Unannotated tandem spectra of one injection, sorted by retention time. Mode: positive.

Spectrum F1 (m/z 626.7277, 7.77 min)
> 15 %: m/z 623.030; 626.726
≤ 15 %: m/z 89.060; 133.085; 166.089; 177.112; 210.117; 232.129; 245.937; 421.240; 619.396; 619.735; 624.032; 625.070

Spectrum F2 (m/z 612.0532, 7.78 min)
> 15 %: m/z 612.051
≤ 15 %: m/z 89.061; 133.087; 141.162; 144.078; 166.090; 177.113; 188.102; 221.136; 232.127; 254.144; 276.149; 605.062; 610.399

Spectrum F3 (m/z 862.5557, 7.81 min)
> 15 %: m/z 860.579; 862.555
≤ 15 %: m/z 89.060; 133.085; 144.077; 177.111; 221.140; 243.155; 829.547; 830.061; 830.552; 851.564; 858.616; 860.078

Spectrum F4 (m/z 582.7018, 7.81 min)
> 15 %: m/z 582.700
≤ 15 %: m/z 85.103; 89.061; 133.086; 144.075; 166.090; 177.113; 188.103; 199.125; 210.115; 221.139; 314.244; 575.369; 581.045

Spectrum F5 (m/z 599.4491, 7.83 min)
> 15 %: m/z 597.377; 597.710; 599.450
≤ 15 %: m/z 89.059; 133.085; 144.078; 177.112; 596.061; 596.381

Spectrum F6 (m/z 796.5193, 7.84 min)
> 15 %: m/z 792.553; 794.038; 794.542; 796.516
≤ 15 %: m/z 89.060; 133.085; 144.077; 177.112; 199.125; 221.137; 243.152; 265.162; 786.024; 793.556

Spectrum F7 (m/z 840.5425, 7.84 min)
> 15 %: m/z 836.577; 840.541
≤ 15 %: m/z 89.059; 133.085; 166.090; 177.112; 221.137; 807.534; 808.037; 830.061; 835.575; 837.583; 838.063; 838.566

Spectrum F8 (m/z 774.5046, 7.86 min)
> 15 %: m/z 772.024; 772.526; 774.502
≤ 15 %: m/z 89.060; 133.085; 155.100; 177.112; 221.139; 243.153; 265.164; 311.293; 312.297; 763.512; 764.013

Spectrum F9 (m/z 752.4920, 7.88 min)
> 15 %: m/z 750.012; 750.514; 752.490
≤ 15 %: m/z 89.061; 133.085; 177.112; 199.124; 221.137; 243.153; 265.166; 741.502; 741.998; 748.526; 749.530

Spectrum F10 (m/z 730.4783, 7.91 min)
> 15 %: m/z 727.999; 730.476
≤ 15 %: m/z 89.060; 133.085; 177.112; 199.125; 221.138; 243.150; 265.164; 697.474; 719.488; 719.988; 720.488; 728.502

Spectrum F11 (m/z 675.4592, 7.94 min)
> 15 %: m/z 89.061; 133.085; 166.089; 177.112; 188.103; 210.117; 221.138; 232.129; 254.143; 276.157; 336.256; 377.215; 672.422; 675.457

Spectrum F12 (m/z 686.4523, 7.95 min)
> 15 %: m/z 686.451
≤ 15 %: m/z 89.060; 133.085; 155.099; 177.111; 199.126; 221.138; 243.150; 265.165; 653.944; 675.460; 675.957; 683.972; 684.476

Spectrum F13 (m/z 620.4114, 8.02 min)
> 15 %: m/z 620.411
≤ 15 %: m/z 89.060; 133.085; 177.111; 221.138; 245.935; 475.995; 477.990; 540.005; 558.015; 609.420; 609.921; 617.932; 618.436

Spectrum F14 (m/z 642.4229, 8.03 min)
> 15 %: m/z 642.424
≤ 15 %: m/z 89.060; 133.085; 144.077; 166.088; 177.112; 188.101; 210.115; 609.418; 609.926; 631.434; 631.938; 639.947; 640.450

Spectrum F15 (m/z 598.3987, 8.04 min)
> 15 %: m/z 598.398
≤ 15 %: m/z 89.060; 133.085; 155.098; 166.090; 177.112; 199.124; 210.116; 221.136; 461.266; 587.406; 587.908; 595.920; 596.421

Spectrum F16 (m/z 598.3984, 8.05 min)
> 15 %: m/z 598.398
≤ 15 %: m/z 89.060; 133.087; 177.112; 188.104; 210.118; 221.137; 232.128; 254.142; 461.268; 587.405; 587.908; 595.921; 596.423

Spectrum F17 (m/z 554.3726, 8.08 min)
> 15 %: m/z 554.372
≤ 15 %: m/z 89.060; 133.085; 155.099; 166.089; 177.113; 188.104; 199.124; 221.138; 417.239; 543.381; 543.881; 551.894; 552.395

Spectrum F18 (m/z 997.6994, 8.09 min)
> 15 %: m/z 997.700
≤ 15 %: m/z 993.677; 993.752; 994.753

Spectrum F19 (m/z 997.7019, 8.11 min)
> 15 %: m/z 997.701
≤ 15 %: m/z 133.086; 993.663; 993.743; 994.665; 994.752

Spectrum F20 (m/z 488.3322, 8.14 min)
> 15 %: m/z 488.332
≤ 15 %: m/z 80.054; 89.060; 124.081; 133.088; 155.101; 166.087; 177.111; 188.105; 199.124; 210.119; 221.136; 233.116; 477.342

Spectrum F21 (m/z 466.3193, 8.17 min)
> 15 %: m/z 466.318
≤ 15 %: m/z 89.061; 133.087; 135.114; 177.110; 180.140; 197.167; 203.108; 310.313; 311.316; 451.356; 455.322; 463.381; 463.421

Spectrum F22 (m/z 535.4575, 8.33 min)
> 15 %: m/z 85.102; 89.058; 133.086; 177.113; 283.175; 492.456; 532.360; 533.381; 535.460
≤ 15 %: m/z 112.119; 237.199; 254.225; 341.327; 368.335

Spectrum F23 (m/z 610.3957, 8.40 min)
> 15 %: m/z 607.399; 607.456; 608.423; 610.396
≤ 15 %: m/z 113.072; 227.198; 285.202; 329.234; 467.380; 497.246; 607.594; 607.920; 608.382; 608.894

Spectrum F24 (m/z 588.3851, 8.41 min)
> 15 %: m/z 586.361; 588.385
≤ 15 %: m/z 117.090; 144.077; 227.198; 254.934; 287.959; 409.340; 430.269; 558.027; 559.019; 585.427; 585.465; 586.866

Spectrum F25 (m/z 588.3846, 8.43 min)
> 15 %: m/z 586.374; 588.387
≤ 15 %: m/z 89.059; 115.112; 117.093; 177.111; 227.197; 411.361; 558.027; 585.412; 586.029; 586.424; 586.460; 586.881

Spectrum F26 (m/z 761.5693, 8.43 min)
> 15 %: m/z 761.572
≤ 15 %: m/z 101.095; 195.154; 204.146; 231.108; 273.207; 561.355; 613.919; 757.508; 758.531; 759.140; 759.490; 759.559; 759.639

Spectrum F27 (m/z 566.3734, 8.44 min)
> 15 %: m/z 563.394; 564.351; 564.855; 566.372
≤ 15 %: m/z 175.147; 227.198; 281.305; 310.312; 315.158; 441.346; 479.259; 553.427; 563.436; 564.454

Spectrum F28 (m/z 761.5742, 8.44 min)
> 15 %: m/z 759.541; 761.571
≤ 15 %: m/z 99.077; 157.124; 175.134; 233.174; 235.164; 475.299; 503.296; 505.285; 757.527; 758.520; 758.555; 759.608

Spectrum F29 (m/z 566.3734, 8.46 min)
> 15 %: m/z 227.200; 566.376
≤ 15 %: m/z 97.100; 177.092; 199.129; 277.212; 295.200; 309.214; 310.304; 357.256; 563.382; 564.358; 564.430; 564.858

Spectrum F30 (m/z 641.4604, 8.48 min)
> 15 %: m/z 641.463
≤ 15 %: m/z 241.161; 302.710; 339.336; 387.238; 413.376; 453.794; 477.373; 581.455; 624.523; 638.435; 639.465; 639.533; 639.771

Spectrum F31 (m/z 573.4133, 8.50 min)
> 15 %: m/z 317.172; 318.176; 571.452; 573.415
≤ 15 %: m/z 130.096; 166.126; 170.129; 199.095; 279.919; 282.278; 296.253; 309.151; 315.168; 319.180

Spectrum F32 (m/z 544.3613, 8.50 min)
> 15 %: m/z 544.354
≤ 15 %: m/z 123.020; 227.201; 256.134; 267.173; 330.757; 351.235; 524.013; 541.326; 541.419; 542.242; 542.366; 542.424; 542.503

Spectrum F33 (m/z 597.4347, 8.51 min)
> 15 %: m/z 597.438
≤ 15 %: m/z 189.158; 282.273; 317.173; 325.329; 341.317; 343.332; 407.375; 411.345; 579.549; 594.402; 595.323; 595.458; 595.527

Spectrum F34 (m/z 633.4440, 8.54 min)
> 15 %: m/z 211.092; 630.459; 631.442; 633.449
≤ 15 %: m/z 153.129; 186.124; 232.951; 368.327; 445.347; 446.355; 629.451; 630.417; 631.358; 631.561

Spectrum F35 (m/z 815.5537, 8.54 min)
> 15 %: m/z 813.575; 815.561
≤ 15 %: m/z 87.044; 175.133; 292.228; 312.267; 389.282; 484.369; 649.478; 811.487; 811.581; 812.577; 812.612; 813.214

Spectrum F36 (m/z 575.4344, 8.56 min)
> 15 %: m/z 317.171; 319.188; 573.412
≤ 15 %: m/z 161.102; 234.184; 281.298; 282.279; 318.174; 320.188; 351.219; 572.395; 572.456; 573.316; 573.491

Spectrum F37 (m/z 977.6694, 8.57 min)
> 15 %: m/z 977.678
≤ 15 %: m/z 130.102; 227.202; 285.148; 395.163; 405.152; 534.391; 777.511; 812.567; 889.103; 939.634; 973.670; 974.627; 975.637

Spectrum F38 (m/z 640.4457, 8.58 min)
> 15 %: m/z 117.090; 637.446; 640.447
≤ 15 %: m/z 101.104; 166.126; 268.843; 280.259; 296.258; 383.329; 411.351; 483.416; 637.514; 637.959; 638.478

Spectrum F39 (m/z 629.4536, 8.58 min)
> 15 %: m/z 117.088; 135.114; 185.134; 211.085; 214.154; 231.196; 233.175; 313.273; 397.280; 409.202; 446.294; 626.434; 627.461; 629.460

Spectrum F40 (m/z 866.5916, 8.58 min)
> 15 %: m/z 862.234; 863.634; 864.628; 866.596
≤ 15 %: m/z 99.078; 117.089; 175.135; 188.156; 245.193; 349.221; 425.352; 609.479; 863.571; 864.573

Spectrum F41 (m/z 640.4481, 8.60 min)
> 15 %: m/z 637.446; 640.445
≤ 15 %: m/z 166.135; 282.283; 341.309; 359.239; 440.277; 467.286; 476.321; 483.397; 483.429; 637.400; 638.439; 638.495

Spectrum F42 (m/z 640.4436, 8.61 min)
> 15 %: m/z 640.443
≤ 15 %: m/z 117.092; 195.153; 233.171; 281.851; 359.241; 411.363; 446.283; 483.409; 484.397; 577.521; 637.462; 638.449; 638.492

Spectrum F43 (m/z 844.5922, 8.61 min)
> 15 %: m/z 841.563; 841.609; 842.573; 844.582
≤ 15 %: m/z 108.085; 115.074; 133.101; 233.170; 255.184; 273.187; 745.618; 840.564; 840.615; 842.286

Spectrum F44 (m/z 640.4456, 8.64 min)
> 15 %: m/z 186.123; 637.464; 638.486; 640.447
≤ 15 %: m/z 177.118; 195.120; 228.151; 282.284; 371.246; 383.213; 388.762; 410.252; 637.528; 638.437

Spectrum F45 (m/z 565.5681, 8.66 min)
> 15 %: m/z 281.294; 282.280; 310.305; 311.318; 565.570
≤ 15 %: m/z 157.124; 328.337; 342.213; 409.267; 525.861; 562.361; 562.428; 563.374; 563.431

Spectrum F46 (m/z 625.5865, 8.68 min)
> 15 %: m/z 622.029; 623.031
≤ 15 %: m/z 245.935; 246.922; 247.929; 287.949; 289.944; 331.953; 393.969; 475.993; 477.987; 540.006; 558.013; 624.036

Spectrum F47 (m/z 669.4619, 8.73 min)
> 15 %: m/z 87.044; 667.504; 669.466
≤ 15 %: m/z 130.103; 186.123; 214.155; 215.145; 233.177; 317.179; 666.687; 666.931; 667.201; 667.321; 667.416

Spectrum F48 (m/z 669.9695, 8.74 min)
> 15 %: m/z 87.045; 391.250; 413.284; 666.704; 667.461; 667.504; 668.003; 668.111; 668.446; 669.966
≤ 15 %: m/z 117.092; 197.090; 417.219; 535.341

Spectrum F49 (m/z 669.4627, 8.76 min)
> 15 %: m/z 667.499; 669.463
≤ 15 %: m/z 81.029; 97.052; 137.103; 203.186; 294.237; 411.361; 415.220; 446.276; 590.371; 611.628; 666.450; 667.194

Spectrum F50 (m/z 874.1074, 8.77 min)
> 15 %: m/z 175.133; 447.303; 871.614; 871.662; 872.582; 874.101
≤ 15 %: m/z 244.167; 291.200; 731.385; 784.867; 795.550; 817.517; 871.532; 872.110

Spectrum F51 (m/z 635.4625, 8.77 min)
> 15 %: m/z 117.091; 211.094; 285.204; 521.320; 617.460; 618.464; 632.465; 632.528; 633.450; 633.553; 635.463
≤ 15 %: m/z 137.109; 312.206; 377.220

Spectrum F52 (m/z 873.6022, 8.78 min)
> 15 %: m/z 871.628; 873.598
≤ 15 %: m/z 101.096; 197.143; 273.186; 291.211; 619.414; 707.478; 796.503; 835.134; 869.579; 870.592; 871.152; 871.568

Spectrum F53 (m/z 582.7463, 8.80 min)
> 15 %: m/z 397.342; 411.362
≤ 15 %: m/z 247.832; 255.156; 308.295; 329.937; 351.220; 363.313; 387.248; 389.248; 409.267; 412.370; 496.329; 579.541

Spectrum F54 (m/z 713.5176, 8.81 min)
> 15 %: m/z 713.520
≤ 15 %: m/z 108.086; 159.144; 371.242; 388.731; 513.339; 695.548; 710.570; 711.006; 711.387; 711.424; 711.502; 711.543; 711.959

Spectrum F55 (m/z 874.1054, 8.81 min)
> 15 %: m/z 872.596; 874.106
≤ 15 %: m/z 117.088; 209.119; 262.197; 289.173; 495.833; 571.490; 603.424; 735.505; 817.899; 870.691; 871.144; 871.616

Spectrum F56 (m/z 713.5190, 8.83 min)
> 15 %: m/z 713.517
≤ 15 %: m/z 99.079; 108.087; 135.095; 157.123; 195.144; 233.167; 263.157; 308.302; 654.434; 710.461; 710.495; 711.469; 711.541

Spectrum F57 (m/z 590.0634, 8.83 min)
> 15 %: m/z 411.369; 587.421; 587.547; 587.912; 588.397; 588.554; 590.061
≤ 15 %: m/z 81.023; 146.982; 201.172; 307.188; 412.372; 516.341; 587.294

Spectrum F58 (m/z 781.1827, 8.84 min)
> 15 %: m/z 779.606; 781.190
≤ 15 %: m/z 87.044; 99.079; 108.085; 117.090; 226.046; 355.060; 357.073; 359.032; 371.098; 465.404; 777.560; 777.609

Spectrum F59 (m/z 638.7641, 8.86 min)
> 15 %: m/z 86.105; 108.083; 117.091; 195.802; 233.162; 235.162; 354.336; 375.228; 383.193; 411.367; 505.342; 635.445; 636.466; 638.759

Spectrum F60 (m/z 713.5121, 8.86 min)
> 15 %: m/z 713.521
≤ 15 %: m/z 94.074; 146.116; 175.139; 244.163; 303.238; 331.184; 349.258; 429.256; 489.831; 710.497; 710.527; 710.607; 711.529

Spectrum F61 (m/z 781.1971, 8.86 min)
> 15 %: m/z 233.172; 371.103; 777.552; 781.190
≤ 15 %: m/z 99.038; 145.096; 167.065; 239.238; 355.073; 740.492; 778.518; 778.571; 779.534; 779.585

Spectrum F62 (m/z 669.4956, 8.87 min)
> 15 %: m/z 669.492
≤ 15 %: m/z 153.082; 159.143; 215.151; 226.175; 247.822; 294.868; 402.288; 665.532; 666.465; 666.696; 666.946; 667.447; 667.511

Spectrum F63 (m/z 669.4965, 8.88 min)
> 15 %: m/z 669.490
≤ 15 %: m/z 81.032; 108.081; 166.127; 186.122; 195.798; 248.820; 405.254; 413.265; 655.003; 666.450; 666.514; 667.500; 667.585

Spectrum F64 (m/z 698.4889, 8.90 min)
> 15 %: m/z 108.084; 696.514; 698.488
≤ 15 %: m/z 99.080; 175.131; 243.174; 319.233; 417.275; 432.261; 596.367; 681.529; 695.525; 695.579; 696.448

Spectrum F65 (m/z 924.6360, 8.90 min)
> 15 %: m/z 922.016; 922.152; 922.646; 922.969; 924.636
≤ 15 %: m/z 116.085; 159.138; 175.157; 291.989; 503.316; 533.867; 921.565; 921.635; 923.015

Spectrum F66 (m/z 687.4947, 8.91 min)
> 15 %: m/z 108.085; 115.075; 115.112; 117.092; 173.150; 186.114; 214.155; 233.181; 243.175; 289.166; 301.215; 401.227; 684.472; 685.513

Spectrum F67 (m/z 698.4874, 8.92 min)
> 15 %: m/z 696.509; 698.485
≤ 15 %: m/z 111.122; 175.130; 183.109; 233.179; 267.175; 329.238; 418.335; 447.300; 603.534; 605.077; 695.315; 696.017

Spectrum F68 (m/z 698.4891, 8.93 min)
> 15 %: m/z 698.486
≤ 15 %: m/z 117.094; 130.098; 175.131; 253.161; 261.151; 373.233; 387.231; 392.242; 402.263; 519.862; 695.491; 695.959; 696.010

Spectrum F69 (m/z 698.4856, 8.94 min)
> 15 %: m/z 696.507; 698.486
≤ 15 %: m/z 117.091; 195.809; 209.145; 215.143; 235.162; 323.090; 540.350; 639.401; 679.459; 695.164; 695.531; 696.005

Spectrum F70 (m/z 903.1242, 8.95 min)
> 15 %: m/z 899.648; 901.623; 903.130
≤ 15 %: m/z 117.091; 175.130; 191.105; 233.172; 255.169; 335.222; 767.054; 777.178; 819.008; 900.157; 900.636

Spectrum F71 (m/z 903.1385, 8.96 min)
> 15 %: m/z 899.581; 900.643; 903.129
≤ 15 %: m/z 157.117; 206.089; 226.170; 311.229; 336.273; 371.232; 767.388; 899.668; 900.121; 901.145; 901.598

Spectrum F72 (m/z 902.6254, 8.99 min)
> 15 %: m/z 902.629
≤ 15 %: m/z 117.089; 175.124; 224.153; 292.216; 447.321; 448.289; 735.504; 870.286; 899.073; 899.673; 899.794; 900.142; 900.639

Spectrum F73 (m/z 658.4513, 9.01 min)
> 15 %: m/z 117.090; 267.178; 401.231; 655.435; 658.443
≤ 15 %: m/z 147.102; 175.132; 215.141; 396.360; 403.248; 427.293; 655.946; 656.456; 656.494

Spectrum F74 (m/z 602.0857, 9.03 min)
> 15 %: m/z 411.363; 412.361
≤ 15 %: m/z 227.819; 233.171; 317.173; 319.173; 394.354; 413.362; 496.322; 526.356; 583.881; 598.899; 599.479; 600.062

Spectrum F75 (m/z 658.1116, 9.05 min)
> 15 %: m/z 99.083; 117.090; 321.695; 401.232; 403.246; 429.296; 599.412; 651.432; 654.495; 655.457; 655.526; 655.935; 658.109
≤ 15 %: m/z 656.455

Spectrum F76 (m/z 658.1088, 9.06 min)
> 15 %: m/z 401.230; 403.243; 404.258; 655.531; 655.703; 658.107
≤ 15 %: m/z 135.050; 186.125; 287.193; 392.243; 393.355; 402.242; 655.438; 656.520

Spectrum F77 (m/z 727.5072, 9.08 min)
> 15 %: m/z 725.032; 725.505; 727.500
≤ 15 %: m/z 101.096; 125.090; 284.812; 396.370; 417.259; 423.370; 469.292; 673.123; 722.464; 724.507; 725.564

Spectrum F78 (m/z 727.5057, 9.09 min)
> 15 %: m/z 725.015; 725.522; 727.506
≤ 15 %: m/z 176.135; 179.105; 233.177; 275.168; 281.849; 287.186; 466.298; 467.395; 473.288; 475.270; 725.605

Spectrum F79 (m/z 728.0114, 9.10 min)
> 15 %: m/z 115.077; 427.305; 725.031; 725.525; 728.008
≤ 15 %: m/z 108.086; 117.094; 157.122; 223.141; 447.345; 474.320; 724.473; 725.729; 726.473

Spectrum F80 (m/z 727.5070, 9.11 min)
> 15 %: m/z 133.087; 725.534; 727.505
≤ 15 %: m/z 190.900; 233.172; 469.288; 512.323; 672.960; 723.577; 724.519; 724.758; 725.154; 725.598; 725.719

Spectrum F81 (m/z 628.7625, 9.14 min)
> 15 %: m/z 117.092; 344.716; 371.258; 628.758
≤ 15 %: m/z 206.150; 224.063; 230.137; 244.169; 255.848; 430.285; 461.048; 625.493; 626.047; 626.362

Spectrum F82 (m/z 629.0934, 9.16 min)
> 15 %: m/z 115.077; 244.168; 629.094
≤ 15 %: m/z 108.088; 186.121; 190.904; 191.899; 380.248; 389.256; 420.298; 505.308; 505.343; 599.767; 627.521

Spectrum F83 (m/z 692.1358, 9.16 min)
> 15 %: m/z 692.134
≤ 15 %: m/z 115.077; 117.089; 137.104; 191.182; 206.144; 225.148; 283.265; 349.255; 399.317; 405.248; 499.333; 600.081; 689.535

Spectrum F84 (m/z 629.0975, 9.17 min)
> 15 %: m/z 629.092
≤ 15 %: m/z 108.086; 190.900; 195.800; 215.155; 233.180; 247.838; 261.123; 273.188; 484.325; 505.341; 625.436; 625.943; 627.250

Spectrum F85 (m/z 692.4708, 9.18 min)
> 15 %: m/z 689.492; 690.495; 692.464
≤ 15 %: m/z 99.080; 163.111; 171.115; 190.904; 197.112; 290.855; 389.259; 405.242; 677.452; 689.125; 689.758

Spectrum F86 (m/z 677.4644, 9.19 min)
> 15 %: m/z 117.091; 166.120; 302.210; 391.237; 674.455; 675.513; 675.702; 677.462
≤ 15 %: m/z 219.806; 266.174; 279.209; 389.262; 547.871; 624.627

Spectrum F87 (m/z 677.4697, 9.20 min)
> 15 %: m/z 137.102; 166.125; 210.143; 234.118; 270.194; 283.270; 320.868; 391.251; 445.307; 514.436; 648.438; 674.456; 675.375; 675.516

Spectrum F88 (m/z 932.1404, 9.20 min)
> 15 %: m/z 932.148
≤ 15 %: m/z 139.110; 308.826; 345.231; 376.325; 492.298; 767.469; 770.793; 795.545; 817.914; 881.943; 895.456; 928.669; 929.987

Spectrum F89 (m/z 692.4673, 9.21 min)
> 15 %: m/z 117.089; 190.904; 689.467; 689.564; 692.469
≤ 15 %: m/z 157.105; 181.134; 191.131; 293.176; 302.708; 373.740; 378.920; 660.075; 690.436

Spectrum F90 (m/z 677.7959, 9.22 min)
> 15 %: m/z 677.792
≤ 15 %: m/z 99.081; 117.090; 137.112; 157.124; 166.141; 244.156; 331.735; 391.240; 660.624; 674.483; 675.463; 675.524; 675.628

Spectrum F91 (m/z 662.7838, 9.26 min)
> 15 %: m/z 124.090; 175.134; 233.174; 237.154; 243.159; 395.370; 513.365; 594.391; 596.911; 659.470; 659.526; 660.434; 660.489; 662.785
